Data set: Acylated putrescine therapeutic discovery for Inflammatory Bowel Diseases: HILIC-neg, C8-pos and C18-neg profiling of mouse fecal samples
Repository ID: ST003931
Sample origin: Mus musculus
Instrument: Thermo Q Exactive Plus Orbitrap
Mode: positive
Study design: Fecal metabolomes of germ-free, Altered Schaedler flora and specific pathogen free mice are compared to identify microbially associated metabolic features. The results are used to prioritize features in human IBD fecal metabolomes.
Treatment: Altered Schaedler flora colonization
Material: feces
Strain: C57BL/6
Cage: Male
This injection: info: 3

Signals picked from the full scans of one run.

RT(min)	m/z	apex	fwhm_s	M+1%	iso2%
5.68	408.309	5.9e6	5	-	-
5.69	497.378	1.8e6	5	32	4
5.70	284.295	5.8e7	5	19	2
5.70	567.583	1.7e6	3	38	8
5.70	519.360	1.6e6	5	35	5
5.70	315.337	1.5e6	5	24	-
5.71	306.277	7.8e6	6	21	-
5.71	338.342	1.7e6	12	26	-
5.71	348.290	1.4e6	5	25	-
5.75	594.380	1.7e6	3	39	6
5.79	327.227	3.9e6	2	20	-
5.80	603.466	2.1e6	3	42	8
5.80	321.210	1.8e6	4	18	-
5.80	625.448	1.5e6	3	41	7
5.81	407.294	2.7e6	3	21	-
5.82	402.338	9.6e6	9	23	-
5.82	466.330	6.6e6	4	27	-
5.82	783.663	2.2e6	3	46	13
5.82	449.285	1.4e6	3	-	-
5.83	401.343	2.8e6	9	-	-
5.85	379.352	2.1e6	5	-	-
5.85	468.345	1.4e6	4	-	-
5.86	742.638	3.7e7	7	47	13
5.86	769.574	3.6e6	5	47	-
5.87	359.316	1.5e9	5	24	3
5.87	376.342	6.6e8	5	23	3
5.87	341.305	5.8e8	5	23	3
5.87	381.297	2.7e8	7	23	3
5.87	739.606	1.0e8	6	48	11
5.87	267.268	5.0e7	5	19	2
5.87	285.279	1.6e7	5	19	-
5.87	747.592	1.5e7	7	49	14
5.87	310.310	8.9e6	6	21	-
5.87	249.258	8.1e6	5	20	-
5.87	397.272	6.4e6	8	26	-
5.87	299.295	5.2e6	5	27	-
5.87	736.598	3.6e6	2	98	-
5.87	443.269	2.2e6	10	-	-
5.87	557.444	4.7e6	2	81	-
5.88	746.595	3.9e6	8	-	-
5.88	801.576	3.4e6	6	-	-
5.88	344.314	1.6e6	5	-	-
5.90	359.279	1.5e6	2	-	-
5.90	741.641	7.4e6	7	-	-
5.91	802.580	1.6e6	6	-	-
5.92	390.358	1.1e7	10	28	-
5.93	416.354	3.9e6	11	26	-
5.97	415.357	2.7e6	6	-	-
5.97	460.415	5.3e6	4	33	5
5.99	594.380	2.5e6	7	39	-
6.05	391.285	1.7e7	4	27	4
6.05	413.267	5.1e6	4	27	-
6.05	422.327	1.6e6	4	27	4
6.07	336.326	6.1e6	5	24	3
6.07	358.308	2.3e6	4	-	-
6.13	369.352	6.6e6	5	29	-
6.15	371.316	2.5e6	4	24	3
6.17	429.373	6.5e6	5	31	5
6.17	469.366	7.4e6	5	30	5
6.17	468.358	1.6e6	5	-	-
6.18	478.426	2.0e6	5	35	6
6.21	463.319	2.8e6	4	32	5
6.21	423.326	1.8e6	4	33	4
6.28	236.072	9.4e6	28	11	5
6.31	353.267	4.5e6	28	-	-
6.31	427.357	2.7e6	4	32	-
6.31	449.339	1.5e6	3	33	-
6.34	365.303	3.0e6	4	24	-
6.35	345.336	6.6e6	4	24	3
6.35	362.363	3.1e6	4	24	3
6.36	367.318	1.7e7	4	23	3
6.38	312.326	4.4e6	5	22	3
6.42	488.447	1.4e6	4	37	7
6.44	592.458	2.5e6	4	38	7
6.45	597.413	6.5e6	4	41	8
6.45	395.368	1.6e6	5	33	-
6.45	451.355	1.5e6	4	37	-
6.47	429.373	5.6e6	5	30	4
6.47	494.361	2.0e6	4	28	-
6.49	573.406	1.5e6	7	36	-
6.50	321.315	3.3e6	5	23	5
6.51	338.342	3.5e8	5	24	3
6.51	360.324	5.2e7	5	23	3
6.51	675.677	4.2e7	3	49	13
6.51	369.384	1.9e7	5	26	3
6.51	697.658	1.3e7	3	46	13
6.51	701.619	1.1e7	3	45	12
6.51	551.424	3.6e6	6	34	-
6.51	376.298	2.2e6	6	29	-
6.51	396.395	1.4e6	4	24	-
6.53	746.664	4.3e6	4	49	15
6.53	681.651	2.0e6	3	56	10
6.55	387.347	1.6e7	4	26	4
6.55	369.336	4.7e6	4	25	4
6.55	622.445	5.7e7	4	37	8
6.55	409.329	2.5e7	5	25	3
6.55	404.374	1.2e7	4	25	4
6.55	488.447	8.7e6	4	40	8
6.56	644.427	2.4e6	4	35	10
6.59	580.458	6.2e6	5	42	10
6.60	585.413	1.0e7	5	40	8
6.60	383.368	5.4e6	4	28	-
6.60	323.295	2.5e6	4	22	-
6.60	340.321	2.2e6	4	19	-
6.64	419.316	7.5e6	11	28	-
6.64	592.458	2.0e6	4	40	-
6.64	597.413	4.6e6	4	38	-
6.66	441.298	2.9e6	10	-	-
6.71	512.505	3.2e6	4	35	6
6.77	587.429	2.2e6	3	36	8
6.83	599.428	3.0e7	6	38	8
6.83	594.474	1.7e7	5	38	9
6.83	397.383	1.3e7	5	33	5
6.83	568.428	1.9e6	10	-	-
6.83	812.511	1.8e6	6	59	17
6.83	615.403	1.8e6	6	35	-
6.83	569.434	1.6e6	5	33	9
6.84	425.342	1.5e6	4	32	-
6.92	551.426	2.9e6	4	43	9
7.02	601.445	7.8e6	4	39	9
7.02	596.489	2.7e6	4	42	9
7.02	479.387	1.5e6	6	35	7
7.03	439.394	2.0e6	5	33	5
7.03	390.395	2.7e6	4	28	4
7.04	395.350	1.1e7	4	25	3
7.04	373.368	3.7e6	4	27	3
7.05	340.358	9.3e6	4	23	3
7.07	362.340	1.7e6	5	23	-
7.11	516.478	2.4e6	4	36	7
7.15	366.373	6.6e6	4	26	4
7.15	421.366	4.5e6	5	28	4
7.15	388.355	2.0e6	4	25	5
7.18	431.352	2.0e6	4	34	5
7.20	385.347	2.5e6	4	31	5
7.21	437.361	5.0e6	4	27	4
7.21	415.379	1.7e6	4	-	-
7.21	432.405	1.7e6	4	32	5
7.21	540.536	2.4e6	7	39	-
7.27	429.373	7.3e6	4	32	5
7.27	469.366	4.3e6	4	32	5
7.33	433.345	2.4e6	4	33	6
7.34	411.363	1.0e7	5	32	5
7.40	604.457	1.7e6	9	100	-
7.41	663.484	1.6e6	3	45	9
7.45	399.362	2.6e7	4	31	4
7.45	421.344	4.2e6	3	31	5
7.48	531.409	2.9e6	4	33	3
7.52	551.425	2.3e6	4	43	8
7.52	574.484	2.5e6	10	39	9
7.54	433.344	2.7e6	5	34	5
7.54	411.362	1.8e7	4	31	5
7.55	623.804	2.0e6	10	107	-
7.55	569.435	1.7e6	4	42	7
7.55	599.446	1.6e6	5	48	-
7.58	710.534	1.8e6	6	39	10
7.59	687.512	1.5e6	10	63	-
7.63	672.502	1.4e6	9	108	-
7.67	657.827	1.4e6	9	111	-
7.68	756.560	6.0e6	3	46	13
7.68	740.522	2.2e6	4	44	13
7.68	643.820	1.6e6	10	-	-
7.70	734.578	5.9e6	4	44	12
7.70	568.567	4.5e6	4	41	-
7.70	643.151	2.3e6	10	115	-
7.70	423.381	1.9e6	3	30	-
7.70	721.535	1.4e6	9	-	-
7.71	368.389	1.7e6	4	17	-
7.72	416.365	2.7e6	4	37	7
7.72	706.525	1.5e6	8	119	-
7.73	413.378	6.7e7	4	32	5
7.73	435.360	9.6e6	5	31	-
7.73	825.749	1.9e6	3	64	23
7.75	444.420	1.7e6	6	36	6
7.77	449.397	1.8e6	3	32	-
7.77	691.849	1.5e6	8	103	-
7.82	677.174	1.6e6	9	107	-
7.83	662.833	2.7e6	10	11	-
7.84	465.392	3.8e6	4	29	4
7.84	460.436	1.9e6	4	29	5
7.85	662.499	2.7e6	9	-	-
7.85	663.167	1.8e6	10	-	-
7.85	740.882	1.4e6	9	72	-
7.87	726.206	1.6e6	9	-	-
7.89	725.872	1.4e6	9	41	-
7.90	650.476	1.7e6	4	41	12
7.90	711.197	1.6e6	9	126	-
7.90	679.539	1.9e7	4	39	9
7.90	716.523	2.4e6	6	-	-
7.91	721.586	1.8e6	4	-	-
7.93	430.381	1.5e7	4	46	12
7.93	397.383	7.3e6	3	35	5
7.93	580.531	4.3e6	4	43	9
7.93	445.368	2.1e6	5	38	-
7.93	696.521	1.6e6	9	-	-
7.93	429.373	8.7e6	4	-	-
7.93	576.499	6.3e6	14	40	-
7.93	716.568	4.5e6	3	48	12
7.94	738.549	2.7e6	4	45	-
7.96	700.492	2.7e6	6	44	-
7.97	682.515	2.0e6	9	7	-
